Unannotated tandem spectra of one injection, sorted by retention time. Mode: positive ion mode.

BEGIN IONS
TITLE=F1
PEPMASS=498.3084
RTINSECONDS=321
498.311 100
103.076 58
117.091 18
495.303 16
324.049 14
495.809 13
375.883 12
232.143 12
270.165 12
147.100 11
250.146 11
420.338 11
468.139 11
496.055 11
89.062 10
405.313 10
219.123 10
105.093 10
END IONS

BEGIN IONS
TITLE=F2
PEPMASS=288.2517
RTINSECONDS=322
288.248 100
226.221 82
254.136 52
268.261 37
221.932 35
252.078 31
107.069 28
270.273 26
286.221 25
206.884 25
247.902 21
175.988 16
141.056 7
END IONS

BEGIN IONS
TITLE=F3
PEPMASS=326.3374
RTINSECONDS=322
326.342 100
308.295 11
229.119 6
289.880 5
97.027 5
290.888 5
286.064 4
314.885 4
194.111 4
307.049 3
245.074 3
308.899 3
285.035 1
END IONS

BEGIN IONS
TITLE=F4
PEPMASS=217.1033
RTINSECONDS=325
217.104 100
178.027 7
215.023 7
160.981 6
197.012 5
84.993 5
104.109 1
132.916 1
END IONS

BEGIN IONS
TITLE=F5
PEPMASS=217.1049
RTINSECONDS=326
217.101 100
178.038 10
164.929 8
157.207 2
END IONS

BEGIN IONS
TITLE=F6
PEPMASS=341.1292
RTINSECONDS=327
341.129 100
268.266 30
190.952 25
208.965 19
172.941 16
322.177 10
322.331 10
192.945 9
269.271 9
305.124 9
243.157 8
329.019 8
306.108 8
249.142 7
280.188 7
323.251 7
138.931 7
142.051 7
END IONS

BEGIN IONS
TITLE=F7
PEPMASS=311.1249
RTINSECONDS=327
311.125 100
142.939 24
213.916 15
169.063 15
173.126 13
309.204 9
248.209 8
251.118 6
308.903 6
309.129 5
283.172 3
END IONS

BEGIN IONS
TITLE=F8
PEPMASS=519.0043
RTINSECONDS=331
507.492 100
516.509 55
508.004 40
103.075 34
133.085 25
498.493 21
503.840 21
147.103 20
86.068 19
289.984 18
247.962 17
505.799 17
297.934 15
376.230 15
507.543 15
382.867 15
134.093 15
364.212 14
END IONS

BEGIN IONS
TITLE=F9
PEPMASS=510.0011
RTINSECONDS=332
507.499 100
103.076 44
248.918 25
480.917 23
253.153 23
425.433 22
191.120 22
507.988 20
486.798 20
258.960 19
426.327 18
431.279 17
133.087 16
188.089 16
380.244 16
247.934 15
471.953 15
480.514 15
END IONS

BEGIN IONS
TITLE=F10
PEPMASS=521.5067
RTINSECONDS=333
103.074 100
177.112 51
507.499 42
133.086 41
117.092 38
147.101 31
498.501 27
508.000 25
191.120 24
516.497 17
498.990 13
267.179 13
216.130 13
205.140 12
223.130 12
321.934 12
219.155 10
131.107 10
END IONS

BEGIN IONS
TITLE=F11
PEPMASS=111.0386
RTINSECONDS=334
88.023 100
100.033 54
97.010 45
96.007 30
99.017 6
END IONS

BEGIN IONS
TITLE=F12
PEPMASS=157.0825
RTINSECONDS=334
157.084 100
97.959 18
136.967 16
84.960 13
143.997 9
138.991 8
139.053 6
END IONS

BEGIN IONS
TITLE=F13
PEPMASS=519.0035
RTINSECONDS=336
507.500 100
498.500 54
184.073 37
451.489 29
117.091 29
133.084 23
248.922 23
103.080 23
516.508 20
161.119 19
195.124 19
507.998 17
342.915 16
172.106 16
131.097 16
496.007 16
245.933 15
321.175 14
END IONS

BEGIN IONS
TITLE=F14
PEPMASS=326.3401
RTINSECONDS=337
326.342 100
282.281 13
178.903 9
319.146 7
243.886 6
206.091 6
145.049 6
324.296 5
308.914 5
270.275 5
272.878 4
245.210 1
END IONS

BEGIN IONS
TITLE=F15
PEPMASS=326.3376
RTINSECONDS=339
308.907 100
107.083 93
267.951 84
303.181 79
254.874 73
298.935 63
237.134 62
177.117 60
161.102 58
END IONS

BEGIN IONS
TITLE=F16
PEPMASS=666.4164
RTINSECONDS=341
666.421 100
117.092 12
103.074 11
663.424 10
664.443 7
663.933 7
275.170 6
175.132 6
161.117 6
664.403 6
117.055 5
629.406 4
419.801 4
213.182 4
133.088 4
569.431 4
177.111 4
415.810 4
END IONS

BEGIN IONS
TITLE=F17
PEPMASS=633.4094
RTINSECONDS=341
133.085 100
117.090 92
161.119 74
103.075 61
147.101 48
131.106 43
631.398 31
293.870 28
493.300 28
345.182 27
224.127 23
486.789 22
246.160 22
475.292 22
412.231 21
148.090 20
231.139 20
260.155 20
END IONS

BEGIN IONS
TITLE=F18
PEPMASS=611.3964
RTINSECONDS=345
117.093 100
381.946 43
593.220 42
212.127 38
530.339 38
194.114 37
294.208 36
563.165 36
505.114 36
551.909 36
609.340 36
490.835 34
101.061 34
243.746 33
327.879 33
387.737 32
167.068 32
147.098 31
END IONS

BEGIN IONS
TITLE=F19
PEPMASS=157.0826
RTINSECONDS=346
157.084 100
121.967 14
END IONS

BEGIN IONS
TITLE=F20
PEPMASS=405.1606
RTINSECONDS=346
405.160 100
222.970 10
277.006 9
272.072 8
351.121 7
203.116 7
384.193 6
388.148 6
241.940 6
387.139 6
369.138 6
368.869 5
388.981 5
352.133 5
295.016 5
393.156 5
343.700 5
371.170 5
END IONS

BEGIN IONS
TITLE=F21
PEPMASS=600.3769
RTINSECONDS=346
600.375 100
103.074 31
597.895 30
477.211 18
566.760 16
406.180 16
178.117 15
133.089 15
191.128 14
474.965 13
180.110 13
145.122 13
345.425 13
598.402 12
345.011 12
583.071 12
205.142 12
199.123 11
END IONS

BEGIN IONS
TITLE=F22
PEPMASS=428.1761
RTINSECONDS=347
423.173 100
428.176 91
405.164 70
370.147 23
408.160 22
410.163 21
421.132 16
314.879 16
387.158 16
393.692 15
409.490 15
176.949 15
288.974 14
317.127 14
265.112 14
406.160 14
408.493 14
354.794 14
END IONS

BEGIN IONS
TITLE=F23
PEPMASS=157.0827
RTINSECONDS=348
157.083 100
102.971 17
103.058 3
END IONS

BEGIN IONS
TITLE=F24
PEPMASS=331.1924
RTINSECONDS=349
331.193 100
313.183 78
253.209 42
91.052 30
306.894 20
303.153 19
309.053 15
329.225 15
291.156 13
329.180 12
311.170 11
185.028 11
315.181 10
295.176 9
313.017 8
253.860 4
END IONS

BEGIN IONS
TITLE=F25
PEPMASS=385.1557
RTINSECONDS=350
385.158 100
367.146 76
261.171 31
368.140 19
262.175 13
225.147 13
349.130 12
290.955 11
287.191 10
331.019 10
222.047 10
313.299 10
383.309 9
259.164 8
372.219 8
242.145 8
280.183 8
338.885 8
END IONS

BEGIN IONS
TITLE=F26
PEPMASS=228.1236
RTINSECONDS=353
187.013 100
177.024 78
209.956 75
152.091 68
209.973 61
204.010 54
139.995 46
209.068 46
222.024 43
158.961 41
160.025 40
221.834 37
140.124 15
END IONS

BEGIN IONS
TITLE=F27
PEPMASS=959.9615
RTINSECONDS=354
959.969 100
957.643 55
872.926 14
617.095 12
280.911 11
823.134 11
717.891 11
707.521 11
691.797 11
743.666 11
957.993 11
855.543 10
657.634 10
780.819 9
872.634 8
941.588 8
588.106 8
940.974 8
END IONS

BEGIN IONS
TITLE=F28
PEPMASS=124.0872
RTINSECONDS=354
124.086 100
104.030 28
END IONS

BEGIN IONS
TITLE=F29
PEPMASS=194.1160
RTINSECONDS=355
176.979 100
167.097 66
167.069 55
163.035 51
174.966 47
177.095 13
END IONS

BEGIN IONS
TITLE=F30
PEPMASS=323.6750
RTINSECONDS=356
312.164 100
312.683 61
321.170 57
301.903 56
191.039 51
143.024 39
147.088 38
100.049 36
277.091 35
243.127 32
265.175 32
163.056 31
321.238 27
110.974 27
233.048 26
189.111 25
265.094 24
315.848 22
END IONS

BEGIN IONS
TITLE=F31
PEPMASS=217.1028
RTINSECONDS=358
217.105 100
156.962 7
END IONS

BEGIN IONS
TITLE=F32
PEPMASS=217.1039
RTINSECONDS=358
217.103 100
209.042 12
155.068 4
END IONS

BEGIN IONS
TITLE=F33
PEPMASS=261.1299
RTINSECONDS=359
261.129 100
184.098 11
186.902 7
180.928 2
173.076 1
END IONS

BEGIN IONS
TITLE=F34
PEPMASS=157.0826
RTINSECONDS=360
157.081 100
137.971 19
145.483 18
153.204 4
131.626 4
END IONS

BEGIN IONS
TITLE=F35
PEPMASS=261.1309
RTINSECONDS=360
261.131 100
184.094 14
242.898 7
194.904 5
193.115 3
END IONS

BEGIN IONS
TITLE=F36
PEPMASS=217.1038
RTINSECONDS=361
217.105 100
174.973 18
83.025 7
END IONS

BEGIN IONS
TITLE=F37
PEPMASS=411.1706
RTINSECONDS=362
411.173 100
331.217 33
393.164 21
287.191 14
261.173 12
243.166 11
241.149 5
349.225 4
244.163 4
259.168 4
223.135 4
398.151 3
277.165 3
157.083 3
394.170 3
395.156 3
249.172 3
367.218 3
END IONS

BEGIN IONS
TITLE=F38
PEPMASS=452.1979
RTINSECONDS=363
347.188 100
411.175 72
328.389 34
431.047 29
408.023 27
427.825 25
387.240 23
177.108 23
224.897 22
436.206 22
348.199 21
202.948 20
287.185 20
162.972 19
329.789 19
263.174 17
332.224 17
347.086 16
END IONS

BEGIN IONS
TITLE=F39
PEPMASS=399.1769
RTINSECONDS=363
399.181 100
319.216 8
386.148 8
283.267 7
203.083 6
214.923 6
338.353 6
292.889 6
339.332 6
396.335 5
272.890 5
318.192 5
277.163 5
389.058 5
393.182 5
277.006 5
367.293 4
305.889 4
END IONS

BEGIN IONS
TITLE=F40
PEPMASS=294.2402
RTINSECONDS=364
294.239 100
277.216 34
233.897 19
282.693 19
275.906 17
214.076 16
278.212 15
165.100 15
259.194 10
218.917 10
END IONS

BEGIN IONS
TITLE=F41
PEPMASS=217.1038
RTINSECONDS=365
217.101 100
206.119 14
192.943 12
188.976 10
END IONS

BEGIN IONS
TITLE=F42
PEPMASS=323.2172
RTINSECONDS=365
323.215 100
191.039 49
247.868 29
220.021 29
200.045 28
321.238 26
312.180 24
255.032 24
177.007 21
170.041 19
253.084 18
314.175 17
137.066 17
233.072 17
115.039 16
303.669 16
207.060 15
321.202 15
END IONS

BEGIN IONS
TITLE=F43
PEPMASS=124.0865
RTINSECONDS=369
124.087 100
124.036 26
123.089 19
124.116 11
END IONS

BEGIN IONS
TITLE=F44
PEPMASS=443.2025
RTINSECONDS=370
443.202 100
437.190 29
419.179 17
363.313 17
420.177 11
421.164 9
438.193 8
265.167 8
365.135 7
383.165 7
424.146 7
279.016 7
363.242 6
95.052 6
401.164 6
437.301 6
101.058 6
264.154 6
END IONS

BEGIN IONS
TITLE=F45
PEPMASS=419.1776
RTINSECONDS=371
419.176 100
341.262 47
401.163 19
383.160 16
365.141 10
277.006 9
362.373 8
340.883 8
410.676 6
342.276 6
417.259 6
370.203 6
263.996 6
381.022 6
375.215 5
412.673 5
311.196 5
258.994 5
END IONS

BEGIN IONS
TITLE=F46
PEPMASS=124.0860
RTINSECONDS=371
124.087 100
97.065 21
END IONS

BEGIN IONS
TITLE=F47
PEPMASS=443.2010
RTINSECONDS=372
363.311 100
437.188 49
443.206 38
419.177 33
364.316 17
401.165 16
195.123 12
309.276 12
438.194 11
238.131 10
441.188 10
303.108 9
382.985 8
420.191 8
383.160 8
305.378 8
314.205 8
423.164 7
END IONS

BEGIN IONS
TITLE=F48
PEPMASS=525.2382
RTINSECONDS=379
445.279 100
261.175 45
331.212 41
287.191 36
251.079 35
227.206 31
207.051 28
305.198 26
446.203 24
349.233 23
502.970 22
205.089 20
419.267 19
357.227 19
352.109 19
322.877 19
349.908 19
241.142 18
END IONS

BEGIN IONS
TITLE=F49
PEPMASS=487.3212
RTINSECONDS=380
487.323 100
407.332 10
408.339 9
84.060 6
265.143 4
388.864 4
428.341 4
113.135 4
190.042 3
131.034 3
135.100 3
293.081 3
412.477 3
448.885 3
141.029 3
406.349 3
460.876 3
311.309 3
END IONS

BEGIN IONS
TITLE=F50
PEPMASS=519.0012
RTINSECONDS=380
507.502 100
517.367 91
498.485 34
323.854 26
261.817 24
281.236 23
344.227 21
498.568 21
205.119 20
250.909 19
508.513 19
284.261 19
425.717 18
190.149 18
512.275 17
460.504 17
499.168 16
367.310 16
END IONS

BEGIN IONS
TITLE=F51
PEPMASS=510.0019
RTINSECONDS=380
429.319 100
507.500 24
430.324 18
322.003 14
481.473 14
185.036 14
507.534 14
429.363 13
480.753 13
321.936 12
499.123 11
177.007 10
426.832 10
459.052 10
385.474 10
421.184 10
329.856 10
395.481 9
END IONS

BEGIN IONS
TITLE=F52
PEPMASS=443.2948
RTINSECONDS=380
443.298 100
419.175 78
401.166 69
437.188 52
420.182 51
388.984 39
421.185 37
402.166 34
310.018 24
278.019 22
412.851 22
403.331 21
301.135 21
424.154 21
321.065 20
380.319 20
423.168 19
384.161 19
END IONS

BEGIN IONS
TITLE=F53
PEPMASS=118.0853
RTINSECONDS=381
118.085 100
118.063 15
118.031 11
END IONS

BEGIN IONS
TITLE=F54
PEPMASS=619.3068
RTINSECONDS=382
619.310 100
617.386 17
499.357 11
281.249 3
617.313 3
239.092 3
283.113 3
89.055 3
189.046 3
131.071 3
133.090 3
323.192 3
568.655 3
184.131 3
274.933 2
541.385 2
455.332 2
320.925 2
END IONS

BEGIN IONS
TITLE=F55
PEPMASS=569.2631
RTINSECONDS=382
569.263 100
489.312 26
490.305 13
313.206 11
335.831 10
445.283 10
207.074 8
484.988 8
133.086 8
369.363 8
251.076 8
189.048 7
419.265 7
377.245 7
231.058 7
566.335 7
233.067 6
437.234 6
END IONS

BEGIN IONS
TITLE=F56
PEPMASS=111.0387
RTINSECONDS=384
97.027 100
101.852 32
100.010 32
88.022 32
93.035 23
END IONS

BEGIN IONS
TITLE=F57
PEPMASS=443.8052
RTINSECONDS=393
424.292 100
424.797 40
433.300 29
155.027 29
89.061 26
425.299 21
303.166 17
133.085 17
202.010 15
143.019 13
152.022 13
219.021 11
161.025 11
433.807 10
321.173 9
164.026 9
170.996 9
201.010 9
END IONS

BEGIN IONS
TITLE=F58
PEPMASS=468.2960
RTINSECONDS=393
427.303 100
468.294 78
428.306 39
424.796 25
432.270 18
446.830 18
432.228 16
330.190 16
333.232 16
438.193 15
465.792 15
261.026 15
400.751 15
135.114 14
193.076 14
239.148 14
166.018 13
189.008 13
END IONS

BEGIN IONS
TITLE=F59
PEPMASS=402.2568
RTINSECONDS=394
402.255 100
399.749 40
85.029 25
127.036 14
99.081 14
166.092 13
391.767 12
307.173 12
400.271 12
377.737 11
135.104 11
400.306 11
399.365 11
368.724 11
297.245 10
251.069 10
340.219 9
364.201 9
END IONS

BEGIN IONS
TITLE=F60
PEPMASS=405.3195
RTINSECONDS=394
145.048 100
85.029 41
385.181 22
145.074 21
109.032 21
308.807 21
103.041 20
188.106 20
334.811 19
140.036 17
189.042 17
181.070 17
195.126 14
178.979 14
97.031 13
369.298 13
217.166 9
329.198 8
END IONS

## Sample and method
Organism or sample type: Homo sapiens
Mass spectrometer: maXis
Extract: ethanol-water 1:1
Material: facial skin swab
Method: C18 reverse phase, ESI positive, maXis
Clinical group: healthy
Study: Shiseido skin samples
Accession: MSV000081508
